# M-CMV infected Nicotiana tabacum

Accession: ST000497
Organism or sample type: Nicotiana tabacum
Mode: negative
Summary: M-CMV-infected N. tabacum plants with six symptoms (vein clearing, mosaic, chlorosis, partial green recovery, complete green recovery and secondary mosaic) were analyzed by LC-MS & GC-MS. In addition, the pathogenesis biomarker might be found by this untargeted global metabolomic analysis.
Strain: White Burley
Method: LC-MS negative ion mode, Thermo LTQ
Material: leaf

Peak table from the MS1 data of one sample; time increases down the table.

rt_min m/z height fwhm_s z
1.96 326.0 9.9e2 2 -
1.96 247.1 8.9e2 2 -
1.96 296.0 4.9e2 2 -
1.96 572.1 4.8e2 3 -
1.96 424.2 5.6e2 3 -
1.97 300.3 5.4e2 5 -
1.98 257.1 9.2e2 3 -
1.98 355.0 7.9e2 3 -
1.98 335.2 6.1e2 3 -
1.98 419.2 5.0e2 3 -
1.99 266.0 2.3e3 2 -
1.99 327.1 2.1e3 3 1
1.99 445.3 1.3e3 2 -
1.99 265.1 1.2e3 3 -
1.99 329.1 1.2e3 3 -
1.99 331.2 6.7e2 3 -
2.00 515.2 2.1e3 4 1
2.01 278.2 2.6e3 2 -
2.01 504.2 1.5e3 3 -
2.01 377.2 7.6e2 2 -
2.01 352.2 5.3e2 10 -
2.01 352.9 4.1e3 2 1
2.01 309.1 1.9e3 2 1
2.01 401.3 1.7e3 4 1
2.01 635.4 1.6e3 2 -
2.01 481.3 1.4e3 2 1
2.01 154.1 1.1e3 4 -
2.01 499.2 8.1e2 3 -
2.01 432.2 5.4e2 5 -
2.02 275.1 9.4e2 2 -
2.02 536.1 8.2e2 3 -
2.02 522.5 4.9e2 4 -
2.03 359.3 1.9e3 3 1
2.03 345.2 1.5e3 3 -
2.03 358.4 9.0e2 3 -
2.03 433.1 6.9e2 3 1
2.03 552.4 6.6e2 2 -
2.04 251.0 2.0e3 4 -
2.04 400.3 2.0e3 3 -
2.04 317.7 6.0e2 5 -
2.04 817.8 5.0e2 5 -
2.05 288.2 1.0e3 4 -
2.05 372.2 9.4e2 4 -
2.05 282.6 7.0e2 4 -
2.05 460.3 5.5e2 5 -
2.06 96.2 1.3e3 4 -
2.06 585.3 5.9e2 3 -
2.06 260.5 4.8e2 5 -
2.07 504.2 2.2e3 2 1
2.07 286.3 1.6e3 3 -
2.07 258.3 1.3e3 3 -
2.07 292.2 9.8e2 3 -
2.07 382.2 9.4e2 2 -
2.07 407.2 7.8e2 3 -
2.07 490.1 5.0e2 4 -
2.07 403.2 8.8e2 3 1
2.07 156.1 8.1e2 4 -
2.07 448.5 6.6e2 5 -
2.07 582.3 5.6e2 3 1
2.07 196.2 5.5e2 8 -
2.07 489.2 5.5e2 3 -
2.07 216.2 4.9e2 3 -
2.07 405.1 4.9e2 10 -
2.08 499.3 7.8e2 2 1
2.08 325.1 5.3e2 6 -
2.08 332.2 5.3e2 4 -
2.09 367.2 1.4e3 2 -
2.09 411.1 1.0e3 2 -
2.09 273.2 6.0e2 2 -
2.09 624.2 5.3e2 2 -
2.10 339.2 1.7e3 3 -
2.10 402.1 1.3e3 2 -
2.10 672.4 8.1e2 3 1
2.11 344.2 8.0e2 3 -
2.11 553.1 5.6e2 8 -
2.12 337.1 3.1e3 2 1
2.12 182.1 2.9e3 3 -
2.12 688.1 1.1e3 2 -
2.13 250.7 1.6e3 4 -
2.13 192.3 1.5e3 6 -
2.13 267.1 8.2e2 15 -
2.14 450.9 3.2e3 2 1
2.14 259.1 1.1e3 3 -
2.14 314.5 8.8e2 4 -
2.14 263.2 7.7e2 5 -
2.14 260.1 6.0e2 2 -
2.15 188.1 2.8e3 2 -
2.15 430.0 1.2e3 3 -
2.15 532.4 1.0e3 2 1
2.15 429.1 8.5e2 4 -
2.15 554.0 5.5e2 4 -
2.15 471.3 4.8e2 4 -
2.16 231.2 4.1e3 4 -
2.16 272.2 1.3e3 2 -
2.16 230.1 1.2e3 4 -
2.16 288.3 1.1e3 3 -
2.16 895.4 1.0e3 2 -
2.16 291.4 9.1e2 4 -
2.16 331.2 7.7e2 3 -
2.16 356.3 6.6e2 1 -
